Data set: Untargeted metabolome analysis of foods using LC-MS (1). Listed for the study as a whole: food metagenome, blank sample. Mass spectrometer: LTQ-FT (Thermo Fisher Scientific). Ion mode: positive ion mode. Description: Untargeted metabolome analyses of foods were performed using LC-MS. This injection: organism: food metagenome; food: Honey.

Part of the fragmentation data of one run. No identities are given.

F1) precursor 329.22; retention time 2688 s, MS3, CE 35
60-100%: m/z 311.016, 184.954
25-60%: m/z 226.984
5-25%: m/z 298.299, 245.591, 169.890, 157.158, 145.030

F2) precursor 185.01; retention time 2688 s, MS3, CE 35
60-100%: m/z 139.103, 120.997
25-60%: m/z 167.111
5-25%: m/z 164.977, 148.864, 118.984
0-5%: m/z 157.105, 131.167, 107.053

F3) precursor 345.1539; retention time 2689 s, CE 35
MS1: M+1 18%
60-100%: m/z 327.115, 200.924, 182.979
25-60%: m/z 291.031
5-25%: m/z 309.137, 244.996, 165.025, 126.915
0-5%: m/z 273.227, 263.063, 154.945, 137.081, 109.004

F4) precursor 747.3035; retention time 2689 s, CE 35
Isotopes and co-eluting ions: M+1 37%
60-100%: m/z 585.141, 385.142
25-60%: m/z 729.378, 556.835
5-25%: m/z 711.298, 687.090, 657.328, 642.857, 626.690, 611.943, 611.083, 595.369, 567.616, 563.245, 554.466, 527.251, 495.234, 488.537, 423.288, 401.143, 397.029, 388.270, 379.312, 315.172
0-5%: m/z 720.540, 691.325, 620.420, 592.222, 525.319, 456.076, 250.300, 222.980

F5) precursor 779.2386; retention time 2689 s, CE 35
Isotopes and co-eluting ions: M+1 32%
60-100%: m/z 617.006
25-60%: m/z 417.191
5-25%: m/z 760.835, 720.096, 719.106, 698.305, 556.710, 399.191, 356.969, 297.044, 254.853
0-5%: m/z 411.302, 310.746

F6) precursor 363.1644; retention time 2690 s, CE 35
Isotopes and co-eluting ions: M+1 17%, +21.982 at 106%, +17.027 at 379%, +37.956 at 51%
60-100%: m/z 344.894, 309.148
25-60%: m/z 303.274, 210.178
5-25%: m/z 347.379, 346.248, 340.388, 335.113, 331.381, 327.078, 317.361, 302.160, 297.036, 291.364, 255.168, 242.220, 239.053, 200.829, 198.940
0-5%: m/z 333.300

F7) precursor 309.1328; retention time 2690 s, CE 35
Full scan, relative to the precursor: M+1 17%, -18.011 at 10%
60-100%: m/z 291.112
5-25%: m/z 273.294, 265.146, 264.168, 215.146, 183.102, 165.017, 163.100
0-5%: m/z 263.157, 245.134, 233.175, 227.107, 218.917, 217.038, 201.030, 199.085, 193.047, 191.083, 188.894, 187.047, 172.922, 155.107, 148.949, 136.994, 135.010, 127.062, 108.863

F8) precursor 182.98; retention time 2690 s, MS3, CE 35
60-100%: m/z 164.978
5-25%: m/z 146.891, 137.083
0-5%: m/z 119.054

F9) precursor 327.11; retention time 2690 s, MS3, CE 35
60-100%: m/z 309.180, 182.965
25-60%: m/z 164.974
5-25%: m/z 291.127, 278.663, 248.781, 245.044, 225.223, 155.216, 137.020, 127.014, 119.001, 108.808, 99.088
0-5%: m/z 267.184, 266.229, 263.108, 260.987, 196.891, 191.210, 181.183, 136.371

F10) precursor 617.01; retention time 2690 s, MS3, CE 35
60-100%: m/z 417.120
5-25%: m/z 581.182, 551.228, 416.165, 399.154, 326.733
0-5%: m/z 497.263, 356.860, 255.216

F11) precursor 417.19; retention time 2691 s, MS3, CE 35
60-100%: m/z 399.054, 327.005
25-60%: m/z 344.779, 297.037
5-25%: m/z 381.131, 357.610, 356.805, 339.118, 314.938

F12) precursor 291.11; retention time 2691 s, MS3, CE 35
60-100%: m/z 273.103, 245.104
5-25%: m/z 263.118, 255.006, 247.364, 235.112, 227.214, 217.228, 215.237, 209.450, 207.317, 178.998, 145.046, 122.876, 121.066, 109.193
0-5%: m/z 248.974, 229.462, 213.387, 177.514, 165.259, 132.984, 129.006, 91.062

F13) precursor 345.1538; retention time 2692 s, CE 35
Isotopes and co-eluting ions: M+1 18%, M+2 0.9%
60-100%: m/z 327.102, 182.942
25-60%: m/z 309.061, 291.110, 200.955
5-25%: m/z 278.764, 245.129, 165.009, 137.046, 126.916
0-5%: m/z 273.113, 262.978, 255.077, 154.989, 144.977, 108.929

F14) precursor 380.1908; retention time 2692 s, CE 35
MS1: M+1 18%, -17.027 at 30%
60-100%: m/z 345.004
5-25%: m/z 362.882, 309.047

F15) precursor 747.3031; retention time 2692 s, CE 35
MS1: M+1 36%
60-100%: m/z 585.094, 385.260
25-60%: m/z 716.686, 703.488
5-25%: m/z 675.411, 601.366, 524.791, 399.227, 375.222, 325.170, 284.299

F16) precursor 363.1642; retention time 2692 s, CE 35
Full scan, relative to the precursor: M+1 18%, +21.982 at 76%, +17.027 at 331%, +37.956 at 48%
60-100%: m/z 345.086, 309.375
5-25%: m/z 343.656, 334.976, 327.034, 304.178
0-5%: m/z 188.814

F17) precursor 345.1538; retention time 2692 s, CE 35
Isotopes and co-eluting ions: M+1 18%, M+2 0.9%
60-100%: m/z 328.193, 184.056
25-60%: m/z 310.098, 292.010, 202.003, 200.932, 182.931
5-25%: m/z 311.239, 279.697, 256.312, 246.122, 208.103, 166.141, 154.864, 134.926
0-5%: m/z 337.156, 329.239, 300.168, 192.013, 147.044, 127.139

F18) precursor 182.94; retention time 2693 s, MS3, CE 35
60-100%: m/z 164.961
5-25%: m/z 146.852, 136.965
0-5%: m/z 119.094

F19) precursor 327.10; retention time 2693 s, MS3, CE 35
60-100%: m/z 309.205, 182.989, 165.152
5-25%: m/z 291.022, 281.333, 272.981, 245.319, 155.082, 137.080, 98.992
0-5%: m/z 278.699, 263.044, 233.108, 217.253, 189.170, 147.213, 140.902, 127.072, 109.068

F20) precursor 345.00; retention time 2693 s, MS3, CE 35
60-100%: m/z 183.012
25-60%: m/z 327.176, 291.027, 200.889
5-25%: m/z 309.090, 278.896, 245.167, 165.002
0-5%: m/z 273.217, 261.314, 206.957, 155.175, 127.061, 109.094

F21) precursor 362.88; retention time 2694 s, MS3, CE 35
60-100%: m/z 344.169
25-60%: m/z 213.095

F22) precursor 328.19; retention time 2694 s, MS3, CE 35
60-100%: m/z 310.034
25-60%: m/z 292.251, 275.424, 273.805, 184.134, 165.847
5-25%: m/z 298.068, 168.185, 164.805

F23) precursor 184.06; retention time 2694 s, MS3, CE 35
60-100%: m/z 166.148
5-25%: m/z 138.141
0-5%: m/z 137.229, 106.089

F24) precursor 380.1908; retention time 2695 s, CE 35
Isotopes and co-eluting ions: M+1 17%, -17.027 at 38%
60-100%: m/z 345.144
25-60%: m/z 362.965
5-25%: m/z 309.286
0-5%: m/z 362.260, 200.998

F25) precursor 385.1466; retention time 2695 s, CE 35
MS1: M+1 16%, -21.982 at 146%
60-100%: m/z 367.173, 325.143, 223.122
25-60%: m/z 295.025
5-25%: m/z 368.182, 349.183, 277.062, 265.018
0-5%: m/z 326.127, 282.168, 184.905, 146.014

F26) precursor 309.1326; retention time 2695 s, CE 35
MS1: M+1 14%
60-100%: m/z 290.975
5-25%: m/z 215.017, 164.951
0-5%: m/z 273.192, 264.266, 263.118, 245.242, 217.154, 199.154, 187.166, 182.890, 171.159, 163.068, 161.148, 148.928, 147.048, 136.978

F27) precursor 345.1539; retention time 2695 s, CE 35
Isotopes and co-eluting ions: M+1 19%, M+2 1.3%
60-100%: m/z 328.222, 184.019
25-60%: m/z 309.985, 292.103, 201.903, 200.868, 182.952
5-25%: m/z 327.090, 283.209, 246.106, 166.163, 165.136, 128.006, 127.015, 108.846
0-5%: m/z 329.184, 314.863, 300.137, 291.335, 280.095, 268.913, 264.049, 250.289, 244.826, 209.069, 144.888

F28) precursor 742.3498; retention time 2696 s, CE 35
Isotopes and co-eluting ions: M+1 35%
60-100%: m/z 724.356
25-60%: m/z 728.194, 725.529
5-25%: m/z 700.146, 698.664, 675.266, 666.586, 662.576, 661.268, 659.642, 644.383, 581.195, 580.278, 571.238, 569.738, 510.270, 501.389, 421.090
0-5%: m/z 652.383, 527.407, 514.563, 441.717, 408.361

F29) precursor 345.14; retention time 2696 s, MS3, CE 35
60-100%: m/z 183.075
25-60%: m/z 327.262, 291.095, 201.000
5-25%: m/z 309.346, 245.180, 215.341, 182.401, 165.041, 127.035
0-5%: m/z 277.934, 255.367, 217.123, 155.227, 144.722

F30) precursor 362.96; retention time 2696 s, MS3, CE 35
60-100%: m/z 345.065, 228.263
25-60%: m/z 269.359
5-25%: m/z 236.364

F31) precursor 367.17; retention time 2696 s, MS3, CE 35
60-100%: m/z 349.137
25-60%: m/z 223.081
5-25%: m/z 311.161, 277.247
0-5%: m/z 330.832, 321.239, 318.953, 166.876

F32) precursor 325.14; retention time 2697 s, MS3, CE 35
60-100%: m/z 265.204
5-25%: m/z 307.112, 232.223, 222.968

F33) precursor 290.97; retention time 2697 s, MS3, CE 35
60-100%: m/z 273.193, 245.110
25-60%: m/z 263.057, 227.249
5-25%: m/z 255.021, 229.188, 217.055, 206.934, 187.139, 161.186, 135.214, 109.051
0-5%: m/z 247.235, 232.985, 230.946, 218.883, 215.031, 208.891, 203.079, 159.236, 152.923, 148.763, 140.922, 138.995, 105.107

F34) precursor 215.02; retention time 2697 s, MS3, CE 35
60-100%: m/z 173.046
5-25%: m/z 174.122, 171.148, 160.950, 159.785, 148.963
0-5%: m/z 123.127

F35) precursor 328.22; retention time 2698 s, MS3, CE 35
60-100%: m/z 309.996
25-60%: m/z 184.106, 166.131
5-25%: m/z 310.596, 292.196, 282.065, 279.311, 256.407, 246.037, 245.240, 214.118, 183.339, 164.974, 152.202, 127.765, 126.884
0-5%: m/z 300.280, 155.942, 146.880, 122.075

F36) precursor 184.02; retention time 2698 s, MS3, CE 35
60-100%: m/z 166.016
5-25%: m/z 137.872

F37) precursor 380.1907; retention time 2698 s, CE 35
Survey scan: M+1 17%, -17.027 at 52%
60-100%: m/z 345.080
25-60%: m/z 362.950
5-25%: m/z 362.186, 309.069
0-5%: m/z 343.666, 291.228, 200.965

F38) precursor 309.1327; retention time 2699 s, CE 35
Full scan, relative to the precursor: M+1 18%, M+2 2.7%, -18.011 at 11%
60-100%: m/z 291.032
5-25%: m/z 217.178, 215.207, 182.949, 149.060
0-5%: m/z 273.100, 263.154, 245.079, 233.151, 227.149, 219.241, 189.012, 165.026, 163.068, 161.067, 146.977, 136.983, 134.912, 119.084

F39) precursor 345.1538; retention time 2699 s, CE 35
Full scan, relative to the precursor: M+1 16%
60-100%: m/z 328.096, 184.026
25-60%: m/z 310.135, 292.042, 202.012, 200.947, 182.861
5-25%: m/z 246.187, 166.074, 127.940
0-5%: m/z 337.294, 329.182, 290.951, 268.205, 263.822, 155.133, 144.916, 138.083, 129.985, 126.988, 118.894, 108.968

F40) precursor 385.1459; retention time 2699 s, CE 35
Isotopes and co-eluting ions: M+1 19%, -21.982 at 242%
60-100%: m/z 367.209, 325.216, 223.102
25-60%: m/z 295.070
5-25%: m/z 326.104, 276.974, 265.289
0-5%: m/z 368.322, 349.188
